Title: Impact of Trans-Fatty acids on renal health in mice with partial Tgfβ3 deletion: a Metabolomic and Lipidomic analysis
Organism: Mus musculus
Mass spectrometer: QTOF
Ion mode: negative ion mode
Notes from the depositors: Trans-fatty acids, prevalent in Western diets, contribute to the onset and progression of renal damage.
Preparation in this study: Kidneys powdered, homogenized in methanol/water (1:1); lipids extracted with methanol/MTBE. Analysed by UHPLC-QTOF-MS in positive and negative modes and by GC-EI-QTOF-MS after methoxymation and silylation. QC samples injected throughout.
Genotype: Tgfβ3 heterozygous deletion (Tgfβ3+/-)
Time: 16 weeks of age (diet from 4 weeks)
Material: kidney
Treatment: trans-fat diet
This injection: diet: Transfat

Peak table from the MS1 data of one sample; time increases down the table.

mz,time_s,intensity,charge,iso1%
922.489,1040,9.8e2,-,-
149.907,1040,8.9e2,-,-
907.614,1040,8.8e2,-,-
252.997,1041,1.1e3,-,-
754.357,1041,8.8e2,-,-
352.856,1042,2.6e3,-,-
1023.177,1042,1.1e3,-,-
225.916,1042,1.1e3,-,-
848.656,1042,9.5e2,-,-
820.064,1042,9.5e2,-,-
129.936,1044,1.0e3,-,-
236.951,1044,8.6e2,-,-
817.627,1045,2.6e3,-,-
670.029,1045,1.2e3,-,-
534.019,1045,1.2e3,-,-
847.653,1046,1.6e3,-,-
960.605,1047,1.8e3,1,59
160.842,1047,1.3e3,-,-
1041.125,1048,1.8e3,-,-
888.122,1048,9.4e2,-,-
1029.123,1048,9.3e2,-,-
1000.582,1048,9.0e2,-,-
923.647,1049,2.5e3,-,-
110.979,1049,1.2e3,-,-
991.632,1049,9.0e2,-,-
329.957,1051,1.1e3,-,-
681.578,1052,2.4e3,1,53
521.992,1052,1.4e3,-,-
618.582,1052,1.1e3,-,-
328.957,1053,2.4e3,-,-
654.560,1053,2.2e3,1,45
858.663,1053,2.2e3,-,-
732.576,1053,1.5e3,-,-
746.526,1053,1.2e3,-,-
1027.126,1053,1.1e3,-,-
893.086,1053,8.7e2,-,-
796.552,1054,1.6e3,1,50
1028.123,1054,1.3e3,-,-
166.995,1054,1.0e3,-,-
393.172,1054,9.5e2,-,-
460.001,1055,1.4e3,-,-
596.010,1055,1.2e3,-,-
891.693,1055,1.2e3,-,-
311.962,1055,9.9e2,-,-
1026.127,1056,1.3e3,-,-
256.935,1056,1.2e3,-,-
894.083,1056,1.0e3,-,-
449.972,1056,9.3e2,-,-
255.010,1057,1.2e3,-,-
744.048,1057,1.0e3,-,-
818.067,1057,1.0e3,-,-
114.949,1057,9.0e2,-,-
330.953,1057,9.0e2,-,-
1052.149,1058,3.1e3,-,-
375.951,1058,2.2e3,-,-
844.683,1058,2.0e3,1,46
890.690,1058,1.6e3,-,-
1043.120,1058,1.5e3,-,-
149.908,1058,8.8e2,-,-
875.687,1059,2.8e3,1,54
684.614,1059,2.5e3,1,48
858.458,1059,1.9e3,1,52
829.505,1059,1.4e3,-,-
892.086,1059,1.0e3,-,-
198.892,1059,1.0e3,-,-
713.538,1059,1.0e3,-,-
301.932,1059,1.0e3,-,-
1100.143,1059,9.4e2,-,-
225.006,1059,8.8e2,-,-
848.430,1060,2.5e3,1,53
1040.126,1060,2.0e3,-,-
838.401,1060,1.8e3,1,50
374.956,1060,1.4e3,-,-
952.109,1060,9.0e2,-,-
844.477,1060,8.6e2,-,-
1051.151,1062,3.1e3,-,-
783.509,1062,1.0e3,-,-
225.917,1062,8.8e2,-,-
924.648,1063,1.8e3,-,-
1111.171,1063,9.8e2,-,-
1101.143,1063,8.9e2,-,-
755.505,1064,3.4e3,1,47
782.370,1064,9.3e2,-,-
780.372,1064,9.2e2,-,-
786.449,1065,2.3e3,1,55
1180.793,1065,1.9e3,1,77
737.592,1065,1.3e3,-,-
1054.147,1065,1.2e3,-,-
719.454,1065,1.0e3,-,-
846.560,1066,1.5e3,-,-
61.989,1066,9.4e2,-,-
192.930,1066,8.8e2,-,-
218.985,1067,1.2e3,-,-
797.482,1067,1.2e3,-,-
956.609,1067,1.0e3,-,-
707.594,1068,2.0e3,1,47
753.506,1068,1.7e3,-,-
848.509,1068,1.2e3,-,-
680.575,1069,1.9e3,-,-
110.979,1069,1.4e3,-,-
772.539,1069,1.2e3,1,66
758.592,1069,1.2e3,-,-
550.972,1069,9.7e2,-,-
850.953,1069,8.6e2,-,-
743.456,1070,1.8e3,1,60
838.480,1070,1.1e3,-,-
791.526,1071,3.3e3,1,52
689.536,1071,2.3e3,1,48
679.507,1071,2.1e3,1,41
796.478,1071,1.8e3,-,-
682.578,1071,1.4e3,-,-
492.970,1071,9.1e2,-,-
854.671,1072,3.3e3,-,-
777.511,1072,1.6e3,1,55
822.434,1072,1.2e3,-,-
788.439,1072,1.1e3,1,67
813.452,1072,1.1e3,-,-
772.458,1072,1.0e3,-,-
804.371,1073,1.2e3,-,-
118.943,1073,8.7e2,-,-
860.616,1073,8.7e2,-,-
225.006,1074,1.0e3,-,-
710.630,1075,1.9e3,1,52
793.614,1075,1.7e3,-,-
281.985,1075,1.3e3,-,-
650.966,1075,8.9e2,-,-
806.370,1076,1.0e3,-,-
57.951,1076,1.0e3,-,-
818.399,1077,1.4e3,-,-
876.623,1078,2.8e3,1,47
803.574,1079,1.1e3,-,-
1070.702,1080,1.4e3,1,72
874.697,1081,2.3e3,-,-
844.662,1081,2.2e3,1,41
1053.148,1083,1.9e3,-,-
1026.128,1083,1.3e3,-,-
68.996,1083,1.1e3,-,-
138.906,1083,9.2e2,-,-
988.929,1083,8.9e2,-,-
394.976,1083,8.7e2,-,-
780.584,1084,1.8e3,-,-
755.578,1084,1.3e3,-,-
867.630,1085,2.0e3,-,-
772.582,1085,1.2e3,-,-
117.932,1086,9.6e2,-,-
892.086,1086,9.4e2,-,-
967.633,1087,2.4e3,-,-
754.574,1087,2.3e3,-,-
976.586,1087,1.4e3,1,97
962.607,1087,1.2e3,-,-
1035.619,1087,1.2e3,-,-
1044.118,1087,1.1e3,-,-
129.937,1087,1.1e3,-,-
1042.120,1088,2.1e3,-,-
821.629,1088,1.1e3,-,-
888.120,1088,9.3e2,-,-
362.942,1088,9.0e2,-,-
771.638,1089,1.5e3,1,53
884.631,1089,1.0e3,-,-
339.988,1090,1.8e3,-,-
968.635,1090,1.6e3,1,38
863.685,1090,1.2e3,-,-
962.139,1090,9.2e2,-,-
872.682,1093,1.8e3,1,63
1027.128,1093,1.1e3,-,-
839.574,1094,1.6e3,-,-
826.679,1094,9.1e2,-,-
225.917,1094,8.9e2,-,-
757.504,1094,8.6e2,-,-
460.001,1095,1.6e3,-,-
766.401,1095,1.1e3,-,-
221.025,1095,9.7e2,-,-
1028.124,1096,1.2e3,-,-
110.981,1096,1.1e3,-,-
776.429,1097,1.2e3,-,-
328.981,1097,1.0e3,-,-
86.954,1097,1.0e3,-,-
258.916,1097,9.7e2,-,-
777.523,1097,9.3e2,-,-
974.620,1099,1.9e3,1,60
311.962,1099,9.0e2,-,-
812.464,1101,1.2e3,-,-
969.100,1101,9.1e2,-,-
781.520,1102,1.6e3,-,-
807.520,1103,2.2e3,-,-
836.473,1104,2.1e3,1,57
255.010,1104,1.4e3,-,-
698.630,1104,9.9e2,-,-
176.950,1105,1.7e3,-,-
748.538,1105,1.2e3,1,56
822.495,1105,1.0e3,-,-
202.930,1105,8.9e2,-,-
755.492,1106,3.3e3,1,53
683.594,1106,2.2e3,1,46
656.576,1106,2.0e3,1,45
188.948,1106,1.2e3,-,-
734.591,1106,1.1e3,-,-
745.466,1106,9.6e2,-,-
1097.196,1107,1.1e3,-,-
208.984,1107,8.8e2,-,-
